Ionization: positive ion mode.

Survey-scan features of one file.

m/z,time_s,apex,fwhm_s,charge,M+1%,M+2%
140.960,44,2.3e2,4,-,-,-
254.940,44,1.9e2,4,-,-,-
201.974,44,1.0e2,4,-,-,-
231.922,44,9.3e1,5,-,-,-
488.780,46,2.3e2,2,-,-,-
472.813,46,1.3e2,2,-,-,-
526.749,47,4.3e2,4,-,-,-
542.722,47,9.9e2,3,-,-,-
458.762,47,8.3e2,3,-,-,-
544.722,47,5.5e2,3,-,-,-
460.760,47,4.0e2,3,-,-,-
274.870,47,3.8e2,3,-,-,-
442.790,47,3.3e2,3,-,-,-
528.747,47,2.0e2,3,-,-,-
694.670,47,1.6e2,2,-,-,-
610.710,47,1.5e2,3,-,-,-
778.632,47,1.5e2,3,-,-,-
190.908,47,1.4e2,3,-,-,-
294.842,47,1.4e2,4,-,-,-
444.784,47,1.2e2,3,-,-,-
358.829,47,1.2e2,3,-,-,-
612.708,47,9.7e1,2,-,-,-
780.615,47,9.6e1,2,-,-,-
802.563,47,8.9e1,2,-,-,-
290.841,48,3.0e3,3,-,-,-
206.877,48,1.7e3,3,-,-,-
122.920,48,1.0e3,3,-,-,-
292.842,48,1.0e3,3,-,-,-
208.882,48,5.9e2,3,-,-,-
124.921,48,2.1e2,3,-,-,-
548.687,48,1.8e2,2,-,-,-
374.805,48,1.8e2,3,-,-,-
546.716,48,1.5e2,3,-,-,-
291.849,48,1.4e2,3,-,-,-
634.642,48,1.2e2,3,-,-,-
214.847,49,1.2e2,3,-,-,-
104.099,50,6.2e2,3,-,-,-
185.030,50,3.3e2,2,-,-,-
171.014,50,2.4e2,2,-,-,-
174.892,50,1.8e2,5,-,-,-
